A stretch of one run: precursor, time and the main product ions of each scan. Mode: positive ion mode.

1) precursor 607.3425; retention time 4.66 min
dominant: m/z 325.1972 / 607.3430
intermediate: m/z 305.1688 / 307.1886 / 321.1666 / 323.1809 / 326.2028 / 550.3175
minor: m/z 184.0781 / 303.1541 / 319.1888 / 322.1699 / 324.1878 / 362.2351 / 447.2937 / 532.3076 / 551.3339 / 589.3369

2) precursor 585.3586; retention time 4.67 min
dominant: m/z 269.1870 / 303.1572 / 305.1715 / 307.1877
intermediate: m/z 184.1724 / 212.1650 / 267.1947 / 304.1617 / 306.1758 / 340.2582 / 368.2518
minor: m/z 129.1075 / 217.0477 / 242.1511 / 249.1880 / 259.1684 / 270.1866 / 308.1920 / 341.2615 / 369.2571 / 541.3152 / 542.3206

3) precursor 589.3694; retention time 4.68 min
dominant: m/z 305.1713
intermediate: m/z 306.1746 / 307.1865
minor: m/z 308.1901

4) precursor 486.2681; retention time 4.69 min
dominant: m/z 138.0582
intermediate: m/z 126.0588 / 139.0603 / 144.0683 / 168.0673 / 186.0777 / 204.0878
minor: m/z 96.0503 / 98.0648 / 127.0431 / 169.0757 / 187.0814

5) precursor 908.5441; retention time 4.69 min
dominant: m/z 282.1808 / 342.1654 / 395.2640 / 623.3379
intermediate: m/z 169.1380 / 197.1307 / 283.1844 / 314.1737 / 343.1674 / 344.1586 / 360.1536 / 367.2698 / 396.2591 / 413.2100 / 429.2145 / 439.2180 / 480.3157 / 538.2866 / 567.3822 / 624.3422 / 736.4260 / 821.4738

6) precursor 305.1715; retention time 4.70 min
dominant: m/z 305.1705
intermediate: m/z 138.0571 / 303.1557
minor: m/z 100.0596 / 109.1025 / 137.0673 / 145.0182 / 161.0788 / 176.0306 / 188.0716 / 189.0577 / 195.0704 / 195.0868 / 216.1255 / 221.0341 / 223.0309 / 226.1214 / 241.1739 / 257.1563 / 259.0228 / 262.1323 / 289.1829

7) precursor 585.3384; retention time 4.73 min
dominant: m/z 303.1560 / 305.1709
intermediate: m/z 304.1600 / 306.1748
minor: m/z 307.1862

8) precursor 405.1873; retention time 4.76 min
dominant: m/z 405.1874
intermediate: m/z 147.0857 / 151.0762 / 151.1157 / 159.1193 / 169.0826 / 187.1527 / 202.1081 / 205.1306 / 211.1501 / 243.1357 / 263.0791 / 263.1638 / 265.1388 / 265.1974 / 305.1497 / 311.1563 / 323.1528 / 345.1725 / 346.1744 / 383.0665 / 403.2049

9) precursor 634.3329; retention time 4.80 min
dominant: m/z 255.0772 / 271.0746 / 299.0678 / 299.1037 / 301.0810 / 317.1119 / 327.0919 / 345.1099 / 430.1581 / 459.2062 / 474.1896 / 475.2385 / 485.2262 / 634.3394
intermediate: m/z 244.0624 / 272.0751 / 273.0802 / 283.0717 / 289.0799 / 325.1992 / 476.2037 / 503.2426

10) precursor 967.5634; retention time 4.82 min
dominant: m/z 282.1810 / 344.1603 / 367.2324 / 429.2113 / 452.2856
intermediate: m/z 175.0878 / 197.1312 / 283.1833 / 296.1603 / 328.1632 / 345.1614 / 368.2349 / 401.2166 / 411.2017 / 413.2176 / 430.2149 / 453.2872 / 539.3526 / 710.3871 / 795.4426 / 796.4502 / 880.4924

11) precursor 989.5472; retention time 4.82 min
dominant: m/z 985.5511 / 986.5538 / 989.5460
intermediate: m/z 413.2213 / 987.5549
minor: m/z 197.1291 / 282.1794 / 283.1793 / 328.1707 / 367.2391 / 368.2425 / 381.2499 / 395.2637 / 414.2120 / 440.2498 / 457.3273 / 466.3020 / 480.3141 / 503.3296 / 513.2761 / 515.3157 / 694.4017

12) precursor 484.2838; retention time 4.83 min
dominant: m/z 175.0882 / 197.1299 / 282.1805 / 367.2342
intermediate: m/z 114.0969 / 142.0905 / 159.0945 / 161.1372 / 169.1347 / 173.1343 / 199.1117 / 211.1093 / 233.1528 / 242.1331 / 249.1503 / 260.1413 / 270.1225 / 283.1856 / 296.1570 / 344.1586 / 368.2390 / 452.2836

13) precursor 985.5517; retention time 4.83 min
dominant: m/z 282.1809 / 367.2322 / 985.5485
intermediate: m/z 169.1377 / 197.1281 / 258.1231 / 283.1849 / 286.1174 / 287.1230 / 360.1559 / 368.2379 / 369.2368 / 393.2122 / 417.2124 / 427.1979 / 445.2100 / 452.2873 / 453.2877 / 539.3535 / 567.2867 / 811.4365 / 896.4885

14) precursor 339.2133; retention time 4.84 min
dominant: m/z 307.1873 / 339.2129
intermediate: m/z 165.0545 / 308.1906
minor: m/z 309.1926

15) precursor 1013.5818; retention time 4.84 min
dominant: m/z 1013.5856
intermediate: m/z 282.1804 / 445.2093
minor: m/z 197.1276 / 281.1725 / 283.1777 / 344.1581 / 360.1549 / 367.2296 / 374.2133 / 395.2720 / 396.2682 / 413.2157 / 429.2111 / 446.2094 / 451.3104 / 480.3170 / 481.3244 / 510.2753 / 914.5228 / 915.5226 / 1011.5314

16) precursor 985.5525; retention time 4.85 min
dominant: m/z 282.1813 / 360.1546 / 367.2327 / 445.2064 / 985.5511
intermediate: m/z 258.1254 / 283.1820 / 286.1184 / 368.2369 / 446.2067 / 452.2873 / 539.3568 / 726.3810 / 811.4419 / 896.4890
minor: m/z 174.0539 / 197.1323 / 361.1573 / 510.2707 / 641.3246 / 727.3787 / 812.4567

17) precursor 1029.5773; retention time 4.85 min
dominant: m/z 1029.5782
intermediate: m/z 510.2640
minor: m/z 191.0824 / 204.0857 / 282.1811 / 283.1859 / 360.1602 / 361.1575 / 395.2681 / 417.2293 / 445.2028 / 446.2123 / 447.2201 / 462.2001 / 480.2954 / 480.3215 / 481.3142 / 527.3237 / 587.3589 / 726.3997 / 728.4272 / 1015.5723

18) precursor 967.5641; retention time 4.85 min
dominant: m/z 282.1795 / 328.1672 / 367.2332 / 413.2177 / 414.2187 / 429.2121 / 452.2879
intermediate: m/z 175.0882 / 283.1850 / 296.1602 / 329.1697 / 344.1588 / 368.2366 / 453.2899 / 510.2615 / 694.3903 / 695.3997 / 779.4514 / 780.4449 / 864.5081 / 964.5480 / 965.5474

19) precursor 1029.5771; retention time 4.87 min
dominant: m/z 1029.5781
minor: m/z 204.0876 / 264.1653 / 282.1802 / 283.1753 / 360.1586 / 361.1604 / 395.2594 / 396.2708 / 397.2771 / 417.2055 / 445.2047 / 461.2003 / 480.3181 / 481.3193 / 510.2603 / 527.2933 / 534.2172 / 543.3106 / 544.2680 / 601.3649 / 726.4061

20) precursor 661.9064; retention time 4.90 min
dominant: m/z 199.1092 / 270.1422 / 282.1804 / 339.1674 / 340.1731 / 357.1765 / 383.2021 / 452.2506 / 470.2647 / 555.3188
intermediate: m/z 128.0746 / 197.1308 / 204.0862 / 229.1547 / 242.1524 / 257.1341 / 351.1785 / 374.2394 / 395.2646 / 453.2516 / 523.3260 / 556.3174

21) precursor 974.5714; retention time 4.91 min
dominant: m/z 974.5707
intermediate: m/z 413.2195 / 875.5125
minor: m/z 159.0951 / 281.1756 / 282.1825 / 296.2026 / 328.1651 / 374.2085 / 381.2489 / 397.3118 / 414.2312 / 466.3039 / 485.2462 / 499.3068 / 499.3419 / 515.3027 / 655.3647 / 847.5029 / 848.5148 / 876.5004 / 972.5076

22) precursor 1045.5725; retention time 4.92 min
dominant: m/z 1027.5656 / 1045.5717
intermediate: m/z 282.1801 / 374.2070 / 466.2961 / 530.3258 / 558.3221 / 599.3585 / 616.3884 / 655.3803 / 712.4095 / 740.4301 / 741.4338 / 886.4846 / 1028.5651 / 1029.5842 / 1043.6086
minor: m/z 289.1551 / 531.2580 / 560.3312 / 887.4755 / 1030.5730

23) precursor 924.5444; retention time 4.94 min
dominant: m/z 282.1805 / 360.1554 / 367.2328 / 374.2071 / 395.2648 / 413.2139 / 445.2063 / 740.4319
intermediate: m/z 197.1303 / 258.1237 / 283.1833 / 286.1186 / 289.1511 / 296.1951 / 328.1661 / 368.2386 / 375.2072 / 452.2837 / 480.3167 / 655.3799 / 825.4871 / 922.0018

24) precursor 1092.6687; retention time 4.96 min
dominant: m/z 1092.6682
intermediate: m/z 395.2625 / 413.2122
minor: m/z 197.1244 / 282.1801 / 328.1732 / 344.2826 / 374.2062 / 414.2239 / 472.2068 / 480.3117 / 513.2888 / 574.3153 / 622.0358 / 655.3746 / 694.4001 / 702.3712 / 768.4705 / 769.4540 / 853.5351 / 892.5273 / 893.5341

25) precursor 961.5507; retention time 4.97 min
dominant: m/z 903.5103 / 904.5101
intermediate: m/z 184.0722 / 282.1800 / 385.1855 / 395.2718 / 480.3173 / 666.3588 / 905.5099 / 961.5594
minor: m/z 296.1976 / 335.2584 / 345.1982 / 360.1640 / 375.2138 / 386.1898 / 413.2372 / 487.2541 / 496.2273 / 499.3188 / 902.4822 / 959.5196

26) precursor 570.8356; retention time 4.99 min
dominant: m/z 185.0922 / 256.1289 / 327.2003 / 341.1824
intermediate: m/z 120.0836 / 128.0739 / 159.0938 / 184.0707 / 214.1232 / 217.1548 / 228.1365 / 242.1556 / 257.1314 / 261.0740 / 299.1696 / 328.2115 / 342.1783 / 396.2246 / 412.2533 / 446.1956 / 454.2639 / 497.3026

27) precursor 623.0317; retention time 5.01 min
dominant: m/z 477.9875 / 540.0052 / 558.0162 / 623.0314
intermediate: m/z 289.9426 / 331.9525 / 351.9598 / 353.9532 / 393.9683 / 413.9760 / 415.9716 / 455.9872 / 457.9836 / 475.9926 / 541.0075
minor: m/z 290.9275 / 291.9384 / 329.9580 / 373.9650 / 395.9673 / 476.9958 / 478.9909

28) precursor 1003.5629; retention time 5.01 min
dominant: m/z 999.5673 / 1000.5692 / 1001.5768 / 1003.5632
intermediate: m/z 282.1805 / 395.2643 / 413.2165
minor: m/z 159.0944 / 197.1276 / 258.1256 / 328.1648 / 344.1573 / 381.2449 / 429.2114 / 447.2183 / 480.3183 / 518.3024 / 700.4014 / 949.5159

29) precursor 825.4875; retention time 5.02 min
dominant: m/z 282.1809 / 289.1542 / 367.2328 / 374.2065
intermediate: m/z 120.0852 / 169.1354 / 197.1296 / 283.1839 / 290.1575 / 346.2107 / 368.2351 / 375.2094 / 452.2838 / 471.2585 / 570.3279 / 655.3806 / 656.3854 / 740.4344 / 741.4390
minor: m/z 233.1273 / 376.2105 / 454.3026

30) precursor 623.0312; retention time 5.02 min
dominant: m/z 477.9888 / 540.0052 / 558.0157 / 623.0318
intermediate: m/z 289.9415 / 331.9537 / 351.9594 / 393.9697 / 413.9759 / 415.9716 / 455.9863 / 457.9826 / 475.9903 / 541.0081
minor: m/z 125.9959 / 287.9453 / 290.9270 / 353.9557 / 373.9628 / 395.9658 / 478.9850 / 559.0180

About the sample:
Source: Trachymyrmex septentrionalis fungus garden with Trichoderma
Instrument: impact
Material: fungus garden
Extract: dichloromethane-methanol 2:1
Data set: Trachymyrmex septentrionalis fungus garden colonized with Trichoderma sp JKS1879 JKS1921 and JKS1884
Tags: Fungus garden, Trichoderma
Accession: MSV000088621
